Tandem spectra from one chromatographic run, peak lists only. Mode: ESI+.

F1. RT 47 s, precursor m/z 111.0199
mz | 87.004 | 87.066 | 88.027 | 93.032 | 97.031 | 99.010 | 108.958
I | 553 | 46 | 286 | 229 | 267 | 1000 | 202

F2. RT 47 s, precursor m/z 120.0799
mz | 84.955 | 118.024 | 120.077
I | 832 | 466 | 1000

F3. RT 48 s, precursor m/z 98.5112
mz | 81.032 | 96.008 | 98.513
I | 549 | 418 | 1000

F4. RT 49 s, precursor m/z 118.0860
mz | 116.965 | 117.966 | 118.088 | 118.150
I | 205 | 243 | 1000 | 89

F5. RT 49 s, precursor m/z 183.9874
mz | 85.061 | 97.966 | 102.093 | 113.963 | 115.939 | 115.956 | 118.940 | 123.042 | 131.985 | 140.991 | 141.957 | 143.962 | 148.969 | 159.969 | 160.971 | 177.977
I | 181 | 442 | 199 | 178 | 104 | 39 | 113 | 39 | 217 | 140 | 163 | 145 | 113 | 1000 | 83 | 243

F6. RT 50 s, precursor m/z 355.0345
mz | 110.957 | 122.958 | 130.978 | 142.183 | 227.116 | 252.006 | 266.060 | 268.048 | 292.014 | 296.036 | 311.032 | 312.025 | 312.935 | 313.071 | 324.833 | 331.141 | 337.016 | 339.169 | 339.345 | 355.034
I | 518 | 327 | 364 | 146 | 618 | 436 | 164 | 400 | 218 | 282 | 245 | 491 | 146 | 509 | 55 | 327 | 446 | 218 | 354 | 1000

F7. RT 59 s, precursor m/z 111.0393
mz | 77.999 | 79.015 | 86.999 | 88.029 | 96.012 | 100.013 | 108.016
I | 1000 | 871 | 682 | 906 | 459 | 188 | 600

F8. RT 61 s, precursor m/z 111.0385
mz | 87.004 | 90.004 | 96.906 | 97.028 | 98.942 | 99.011
I | 824 | 507 | 44 | 1000 | 74 | 316

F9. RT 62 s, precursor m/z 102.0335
mz | 82.084 | 88.022 | 97.031
I | 52 | 1000 | 696

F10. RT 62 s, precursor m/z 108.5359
mz | 87.001 | 90.948 | 97.516 | 98.511 | 99.144
I | 404 | 404 | 563 | 1000 | 143

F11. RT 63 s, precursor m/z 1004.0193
mz | 181.087 | 356.977 | 457.969 | 467.810 | 520.756 | 628.950 | 688.914 | 715.978 | 720.592 | 754.003 | 810.862 | 857.996 | 897.942 | 901.997 | 905.476 | 910.873 | 918.081 | 943.989 | 944.079 | 944.134 | 944.690 | 944.965 | 945.014 | 945.692 | 948.800 | 954.043 | 987.582 | 1001.128
I | 465 | 339 | 339 | 213 | 331 | 378 | 205 | 386 | 276 | 189 | 150 | 260 | 118 | 260 | 157 | 220 | 252 | 1000 | 315 | 536 | 197 | 276 | 472 | 276 | 173 | 244 | 291 | 268

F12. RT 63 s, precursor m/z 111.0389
mz | 79.973 | 88.021 | 96.010 | 97.025 | 99.011 | 99.921 | 100.031
I | 257 | 1000 | 459 | 372 | 547 | 297 | 527

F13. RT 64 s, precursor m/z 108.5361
mz | 75.514 | 87.004 | 90.616 | 90.948 | 97.514 | 98.510 | 106.519
I | 310 | 695 | 321 | 139 | 711 | 1000 | 353

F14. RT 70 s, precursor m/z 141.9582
mz | 83.017 | 91.088 | 124.954 | 125.028 | 125.096 | 139.985
I | 1000 | 348 | 288 | 530 | 909 | 667

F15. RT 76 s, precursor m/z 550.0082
mz | 115.956 | 188.074 | 205.100 | 220.989 | 268.074 | 319.062 | 358.090 | 360.728 | 366.136 | 390.791 | 400.924 | 460.777 | 470.993 | 489.213 | 495.061 | 501.998 | 507.953 | 514.957 | 526.994 | 527.488 | 535.007 | 536.981 | 542.907 | 545.946
I | 472 | 407 | 139 | 519 | 185 | 556 | 444 | 56 | 491 | 398 | 296 | 93 | 537 | 287 | 343 | 333 | 481 | 509 | 1000 | 157 | 435 | 370 | 204 | 500

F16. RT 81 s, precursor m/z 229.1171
mz | 81.062 | 82.026 | 84.048 | 94.967 | 105.034 | 110.058 | 115.088 | 116.067 | 116.091 | 117.076 | 118.081 | 136.830 | 138.093 | 141.972 | 144.958 | 149.872 | 150.067 | 151.038 | 154.043 | 165.101 | 172.981 | 183.113 | 186.985 | 195.143 | 210.937 | 211.189
I | 279 | 38 | 266 | 399 | 380 | 234 | 253 | 297 | 443 | 392 | 677 | 38 | 310 | 329 | 411 | 323 | 291 | 468 | 291 | 411 | 405 | 1000 | 260 | 310 | 335 | 354

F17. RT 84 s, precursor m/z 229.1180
mz | 116.072 | 118.083 | 119.861 | 155.108 | 182.986 | 183.116 | 183.142 | 183.783 | 184.112 | 185.087 | 189.125 | 195.134 | 205.969 | 211.108 | 213.111
I | 396 | 633 | 237 | 319 | 116 | 1000 | 271 | 121 | 242 | 174 | 97 | 198 | 246 | 198 | 97

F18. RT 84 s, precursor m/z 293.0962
mz | 80.943 | 86.094 | 104.857 | 104.880 | 105.087 | 132.068 | 136.075 | 144.158 | 160.060 | 161.058 | 164.981 | 217.158 | 235.130 | 239.165 | 246.881 | 247.088 | 257.128 | 275.256 | 276.262
I | 536 | 400 | 160 | 120 | 48 | 504 | 824 | 280 | 1000 | 416 | 344 | 448 | 520 | 392 | 328 | 448 | 232 | 408 | 192

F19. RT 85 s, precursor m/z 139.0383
mz | 74.919 | 102.970 | 111.047 | 113.965 | 114.971 | 116.968 | 122.034 | 123.910
I | 71 | 1000 | 612 | 694 | 471 | 553 | 565 | 329

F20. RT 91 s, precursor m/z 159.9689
mz | 90.944 | 97.965 | 102.091 | 106.062 | 113.962 | 123.079 | 131.979 | 141.090 | 141.956
I | 588 | 518 | 976 | 906 | 529 | 612 | 1000 | 670 | 741

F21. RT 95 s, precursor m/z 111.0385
mz | 78.001 | 79.017 | 87.001 | 87.017 | 96.006 | 99.011 | 100.110 | 105.880
I | 513 | 471 | 529 | 118 | 1000 | 605 | 235 | 151

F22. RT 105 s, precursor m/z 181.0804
mz | 96.982 | 97.972 | 101.936 | 105.925 | 111.968 | 118.942 | 139.962 | 141.956 | 148.981 | 155.081 | 157.970 | 159.970 | 162.007 | 177.981 | 178.180 | 181.077
I | 333 | 419 | 333 | 350 | 137 | 350 | 564 | 932 | 367 | 461 | 470 | 1000 | 684 | 367 | 51 | 427

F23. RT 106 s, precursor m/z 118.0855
mz | 98.090 | 118.086
I | 263 | 1000

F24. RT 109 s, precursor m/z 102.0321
mz | 79.017 | 88.020 | 97.025
I | 521 | 1000 | 488

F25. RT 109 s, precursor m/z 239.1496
mz | 133.088 | 139.149 | 178.079 | 194.072 | 195.123 | 205.148 | 205.849 | 219.020 | 221.128 | 223.116
I | 417 | 287 | 454 | 352 | 1000 | 491 | 56 | 519 | 315 | 463

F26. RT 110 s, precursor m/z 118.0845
mz | 90.944 | 99.047 | 99.947 | 118.084
I | 54 | 221 | 311 | 1000

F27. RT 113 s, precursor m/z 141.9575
mz | 85.063 | 97.027 | 97.100 | 112.086 | 120.022 | 124.076 | 125.099 | 130.020
I | 835 | 726 | 658 | 534 | 767 | 247 | 1000 | 685

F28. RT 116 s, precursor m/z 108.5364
mz | 77.999 | 90.949 | 96.953 | 98.009 | 98.972
I | 1000 | 662 | 824 | 419 | 365

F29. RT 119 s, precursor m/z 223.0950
mz | 142.960 | 149.032 | 155.989 | 159.972 | 172.119 | 174.987 | 182.989 | 187.001 | 207.069
I | 733 | 834 | 533 | 983 | 850 | 933 | 1000 | 733 | 834

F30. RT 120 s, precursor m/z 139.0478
mz | 84.958 | 115.020 | 127.052
I | 720 | 73 | 1000

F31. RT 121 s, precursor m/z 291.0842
mz | 84.956 | 86.093 | 104.067 | 121.041 | 121.102 | 132.064 | 138.945 | 139.036 | 139.133 | 140.037 | 144.939 | 160.063 | 165.116 | 187.148 | 191.101 | 205.111 | 207.063 | 236.244 | 256.914 | 257.125 | 260.954 | 273.110 | 275.157
I | 482 | 446 | 500 | 455 | 545 | 446 | 152 | 1000 | 339 | 446 | 526 | 607 | 214 | 473 | 250 | 455 | 598 | 54 | 536 | 491 | 339 | 366 | 277

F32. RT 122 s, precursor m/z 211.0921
mz | 119.083 | 125.987 | 133.075 | 138.959 | 142.978 | 144.000 | 149.061 | 166.198 | 175.092 | 192.105 | 192.933 | 195.112 | 195.148
I | 389 | 487 | 363 | 407 | 398 | 336 | 1000 | 575 | 398 | 628 | 221 | 407 | 522

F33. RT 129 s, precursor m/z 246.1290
mz | 124.124 | 132.032 | 132.098 | 187.091 | 211.090 | 211.133 | 211.165 | 218.928 | 227.014 | 228.208 | 246.132
I | 809 | 1000 | 809 | 768 | 932 | 754 | 699 | 493 | 576 | 740 | 699

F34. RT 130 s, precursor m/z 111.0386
mz | 75.889 | 86.932 | 87.015 | 90.013 | 98.007 | 99.009 | 102.033 | 106.031
I | 52 | 164 | 483 | 500 | 604 | 1000 | 500 | 535

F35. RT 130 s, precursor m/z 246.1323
mz | 86.022 | 111.080 | 132.028 | 133.082 | 133.909 | 153.087 | 187.099 | 200.130 | 206.992 | 221.903 | 229.995 | 246.131
I | 381 | 298 | 1000 | 89 | 83 | 262 | 405 | 411 | 173 | 256 | 250 | 893

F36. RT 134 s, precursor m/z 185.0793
mz | 109.068 | 111.049 | 125.060 | 125.992 | 127.072 | 143.997 | 153.055 | 162.004 | 162.025 | 167.946 | 179.979 | 181.853 | 185.078
I | 265 | 749 | 265 | 119 | 238 | 643 | 238 | 364 | 199 | 285 | 331 | 305 | 1000

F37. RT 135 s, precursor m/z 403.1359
mz | 113.897 | 167.076 | 168.062 | 172.140 | 176.101 | 202.107 | 206.084 | 206.169 | 245.070 | 256.064 | 298.119 | 313.301 | 315.013 | 324.139 | 343.124 | 344.111 | 356.129 | 359.197 | 365.140 | 366.178 | 377.096 | 386.883 | 387.043 | 394.877
I | 93 | 733 | 440 | 80 | 373 | 747 | 787 | 267 | 627 | 747 | 80 | 467 | 573 | 80 | 600 | 627 | 280 | 654 | 240 | 240 | 267 | 307 | 520 | 1000

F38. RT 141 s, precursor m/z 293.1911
mz | 85.096 | 102.088 | 127.119 | 160.057 | 199.061 | 202.104 | 211.972 | 247.086 | 248.176 | 251.082 | 256.067 | 275.183 | 280.205 | 282.072 | 293.187
I | 52 | 167 | 96 | 382 | 167 | 178 | 222 | 211 | 148 | 185 | 193 | 174 | 156 | 182 | 1000

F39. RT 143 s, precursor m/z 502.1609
mz | 132.084 | 173.051 | 211.036 | 243.039 | 245.126 | 245.148 | 256.860 | 260.063 | 298.181 | 301.072 | 313.104 | 317.080 | 323.102 | 326.872 | 330.104 | 352.138 | 364.146 | 371.945 | 381.083 | 388.139 | 400.017 | 452.841 | 458.110 | 458.306 | 467.205 | 500.289 | 502.158
I | 285 | 205 | 71 | 209 | 96 | 318 | 276 | 180 | 146 | 71 | 213 | 146 | 205 | 280 | 192 | 238 | 167 | 151 | 222 | 117 | 205 | 146 | 222 | 184 | 172 | 243 | 1000

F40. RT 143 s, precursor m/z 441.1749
mz | 115.954 | 147.082 | 156.078 | 163.081 | 194.915 | 195.007 | 215.005 | 232.032 | 241.128 | 265.133 | 271.051 | 281.068 | 281.138 | 303.093 | 325.156 | 347.183 | 349.948 | 395.094 | 398.222 | 409.029 | 409.109 | 422.159 | 423.238 | 426.319 | 431.255 | 439.229 | 439.288 | 441.172
I | 212 | 176 | 159 | 273 | 184 | 241 | 24 | 155 | 192 | 159 | 237 | 290 | 220 | 147 | 269 | 212 | 147 | 135 | 69 | 106 | 127 | 208 | 180 | 184 | 163 | 151 | 102 | 1000

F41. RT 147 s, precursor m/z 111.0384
mz | 79.030 | 87.003 | 88.020 | 96.007 | 97.023 | 99.013 | 100.031 | 101.009
I | 400 | 781 | 571 | 657 | 152 | 1000 | 686 | 771

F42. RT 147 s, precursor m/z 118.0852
mz | 112.854 | 118.086
I | 156 | 1000

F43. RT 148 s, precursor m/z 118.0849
mz | 91.141 | 99.045 | 107.580 | 118.086
I | 175 | 251 | 88 | 1000

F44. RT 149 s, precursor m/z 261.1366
mz | 79.040 | 93.064 | 113.097 | 115.061 | 123.046 | 132.100 | 133.100 | 146.051 | 146.076 | 151.116 | 166.101 | 184.976 | 198.128 | 202.096 | 207.106 | 207.135 | 207.221 | 209.240 | 225.155 | 227.124 | 227.167 | 242.172 | 243.129 | 243.228 | 245.129 | 252.997
I | 55 | 422 | 431 | 624 | 523 | 542 | 615 | 596 | 293 | 404 | 504 | 688 | 523 | 422 | 504 | 486 | 183 | 92 | 504 | 1000 | 486 | 275 | 624 | 605 | 459 | 339

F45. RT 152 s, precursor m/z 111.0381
mz | 90.008 | 91.023 | 97.029 | 99.014 | 99.911 | 100.005 | 100.029 | 102.033 | 105.112 | 109.012 | 111.035
I | 496 | 585 | 1000 | 756 | 325 | 398 | 585 | 463 | 81 | 504 | 496

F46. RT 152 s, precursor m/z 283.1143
mz | 135.837 | 142.025 | 151.116 | 153.090 | 157.095 | 169.104 | 171.884 | 194.122 | 200.120 | 200.888 | 215.095 | 217.138 | 217.170 | 218.132 | 223.880 | 229.019 | 236.122 | 244.231 | 244.986 | 247.135 | 259.070 | 261.064 | 264.134 | 265.137 | 266.906 | 273.126 | 281.144 | 283.113
I | 227 | 203 | 213 | 210 | 186 | 158 | 107 | 124 | 168 | 93 | 131 | 199 | 117 | 110 | 117 | 82 | 158 | 189 | 79 | 220 | 217 | 210 | 124 | 148 | 151 | 223 | 107 | 1000

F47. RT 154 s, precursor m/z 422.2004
mz | 125.056 | 126.066 | 137.051 | 139.052 | 149.022 | 151.094 | 161.095 | 164.932 | 167.067 | 177.062 | 191.074 | 193.060 | 194.061 | 195.071 | 197.089 | 205.003 | 268.073 | 280.162 | 287.136 | 295.100 | 326.060 | 329.006 | 385.223 | 402.255 | 404.171 | 405.198 | 420.201 | 420.351
I | 583 | 792 | 736 | 917 | 1000 | 819 | 472 | 528 | 736 | 750 | 625 | 806 | 694 | 778 | 722 | 778 | 764 | 417 | 611 | 708 | 681 | 806 | 444 | 611 | 806 | 792 | 347 | 389

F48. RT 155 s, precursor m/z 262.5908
mz | 95.083 | 98.981 | 109.059 | 119.083 | 159.080 | 166.075 | 170.119 | 172.910 | 185.098 | 190.132 | 191.041 | 199.126 | 227.071 | 227.116 | 231.054 | 243.058 | 244.148 | 247.103 | 247.163 | 251.086 | 251.766 | 252.097 | 252.208 | 260.861
I | 402 | 384 | 393 | 393 | 428 | 303 | 1000 | 188 | 544 | 447 | 366 | 509 | 509 | 402 | 393 | 375 | 464 | 447 | 393 | 571 | 241 | 420 | 71 | 232

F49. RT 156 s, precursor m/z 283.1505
mz | 111.076 | 125.094 | 141.133 | 159.000 | 167.068 | 172.010 | 172.070 | 178.064 | 179.039 | 181.119 | 209.074 | 211.145 | 225.048 | 225.086 | 242.240 | 243.933 | 262.070 | 265.132 | 267.147 | 281.132
I | 570 | 625 | 236 | 1000 | 639 | 736 | 417 | 931 | 611 | 653 | 611 | 528 | 736 | 653 | 445 | 625 | 708 | 667 | 417 | 833

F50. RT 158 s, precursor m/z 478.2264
mz | 85.026 | 97.026 | 107.049 | 109.032 | 115.037 | 131.044 | 146.049 | 149.057 | 184.161 | 187.067 | 193.052 | 205.134 | 209.124 | 244.129 | 245.118 | 257.127 | 259.086 | 260.098 | 263.130 | 275.131 | 295.088 | 296.108 | 299.160 | 312.137 | 332.662 | 346.189 | 439.092 | 460.824
I | 365 | 399 | 1000 | 487 | 723 | 399 | 358 | 743 | 412 | 426 | 426 | 439 | 662 | 419 | 365 | 405 | 405 | 351 | 453 | 365 | 399 | 379 | 480 | 365 | 372 | 405 | 460 | 446

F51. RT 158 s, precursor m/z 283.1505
mz | 87.090 | 99.044 | 115.082 | 151.150 | 169.084 | 182.057 | 189.090 | 212.074 | 229.119 | 248.080 | 252.003 | 256.822 | 263.191 | 265.075 | 265.134 | 265.182 | 265.217 | 267.953 | 281.149 | 283.153
I | 391 | 245 | 196 | 299 | 359 | 326 | 76 | 359 | 103 | 179 | 33 | 429 | 179 | 201 | 391 | 261 | 223 | 82 | 413 | 1000

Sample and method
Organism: Homo sapiens
Acquired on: maXis
Material: skin swab, Arm
Treatment: personal products resumed
Time: week 9
Clinical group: healthy
Method: C18 positive ESI, maXis Q-TOF
Project: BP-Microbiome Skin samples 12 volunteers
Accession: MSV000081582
